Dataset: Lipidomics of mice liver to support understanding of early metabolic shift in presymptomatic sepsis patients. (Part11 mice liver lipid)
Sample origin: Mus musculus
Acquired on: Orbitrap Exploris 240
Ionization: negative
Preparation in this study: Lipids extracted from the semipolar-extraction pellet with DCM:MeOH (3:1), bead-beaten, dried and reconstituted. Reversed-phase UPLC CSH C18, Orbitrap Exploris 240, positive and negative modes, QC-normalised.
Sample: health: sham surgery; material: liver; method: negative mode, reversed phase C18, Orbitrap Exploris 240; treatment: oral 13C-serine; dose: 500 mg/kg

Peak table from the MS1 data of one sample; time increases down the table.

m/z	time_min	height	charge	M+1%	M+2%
207.837	1.76	1.9e5	-	-	-
257.819	1.76	1.1e5	-	-	-
445.078	1.79	1.7e5	1	31	-
491.998	1.79	1.2e5	-	-	-
481.969	1.79	1.1e5	-	-	-
502.027	1.79	8.7e4	-	-	-
440.027	1.79	8.6e4	-	-	-
493.995	1.79	7.3e4	-	-	-
483.966	1.79	7.3e4	-	-	-
563.069	1.80	8.8e4	1	37	29
209.834	1.86	6.4e4	-	-	-
637.052	1.87	9.0e4	-	-	-
636.349	1.90	2.5e5	1	33	11
698.319	1.90	2.4e5	1	34	10
766.307	1.90	1.3e5	-	-	-
558.333	1.90	1.1e5	1	27	27
508.340	1.90	7.6e4	-	-	-
620.324	1.90	7.6e4	-	-	-
704.337	1.90	6.6e4	1	38	-
261.892	1.90	6.0e4	-	-	-
211.949	1.90	6.0e4	-	-	-
834.294	1.90	5.9e4	-	-	-
313.054	1.92	6.1e4	-	-	-
492.109	1.92	5.9e4	-	-	-
295.043	1.93	6.4e4	-	-	-
229.921	1.94	6.0e4	-	-	-
577.084	1.96	2.0e5	-	-	-
491.204	1.96	1.1e5	-	-	-
683.005	1.98	3.3e5	1	57	84
695.976	1.98	2.6e5	1	45	-
664.082	1.98	1.9e5	1	67	-
321.904	1.98	1.5e5	-	-	-
430.860	1.98	1.0e5	-	-	-
654.807	1.98	1.0e5	-	-	-
227.495	1.98	7.1e4	-	-	-
623.109	1.99	3.8e5	1	62	-
201.071	1.99	3.5e5	-	-	-
1160.164	1.99	3.2e5	1	110	-
667.115	1.99	3.2e5	1	52	42
241.056	1.99	3.1e5	-	-	-
224.027	1.99	3.1e5	-	-	-
697.973	1.99	2.8e5	1	45	61
730.039	1.99	2.3e5	1	57	-
294.885	1.99	2.0e5	-	-	-
561.132	1.99	1.7e5	-	-	-
665.156	1.99	1.4e5	-	-	-
575.107	1.99	1.4e5	-	-	-
658.004	1.99	1.3e5	1	55	-
607.137	1.99	1.3e5	-	-	-
666.118	1.99	1.0e5	-	-	-
746.240	1.99	9.1e4	-	-	-
618.058	1.99	9.0e4	-	-	-
297.047	2.00	2.8e5	-	-	-
203.074	2.00	2.1e5	-	-	-
616.284	2.00	2.1e5	-	-	-
225.025	2.00	2.1e5	-	-	-
678.253	2.00	2.0e5	-	-	-
694.113	2.00	1.7e5	-	-	-
664.061	2.00	1.6e5	-	-	-
743.134	2.00	1.2e5	-	-	-
596.279	2.00	1.2e5	-	-	-
652.142	2.00	1.1e5	-	-	-
807.065	2.00	1.0e5	-	-	-
709.018	2.00	9.1e4	-	-	-
738.015	2.00	8.6e4	-	-	-
518.833	2.00	8.1e4	-	-	-
227.492	2.00	6.9e4	-	-	-
707.020	2.00	5.9e4	-	-	-
933.338	2.01	3.1e5	1	82	61
693.035	2.01	2.1e5	-	-	-
231.932	2.01	2.0e5	-	-	-
668.033	2.01	1.9e5	1	44	-
686.004	2.01	1.2e5	-	-	-
362.874	2.01	1.0e5	-	-	-
587.148	2.01	9.9e4	-	-	-
283.243	2.01	8.9e4	-	-	-
489.208	2.03	2.4e5	-	-	-
456.160	2.03	2.3e5	-	-	-
539.190	2.03	2.1e5	-	-	-
427.158	2.03	2.1e5	-	-	-
889.370	2.03	1.9e5	1	42	-
488.074	2.03	1.8e5	-	-	-
457.190	2.03	1.7e5	-	-	-
490.071	2.03	1.7e5	-	-	-
464.163	2.03	1.2e5	-	-	-
461.212	2.03	9.9e4	-	-	-
474.191	2.03	8.7e4	-	-	-
446.131	2.03	7.2e4	-	-	-
454.134	2.04	3.5e5	-	-	-
417.244	2.04	1.3e5	-	-	-
477.140	2.04	6.8e4	-	-	-
445.238	2.05	3.0e5	-	-	-
456.131	2.05	2.3e5	-	-	-
506.325	2.07	7.8e4	1	30	-
255.822	2.09	1.0e5	-	-	-
232.764	2.09	8.3e4	-	-	-
577.084	2.10	1.1e5	-	-	-
257.819	2.10	9.4e4	-	-	-
313.054	2.10	6.1e4	-	-	-
513.118	2.12	1.1e5	-	-	-
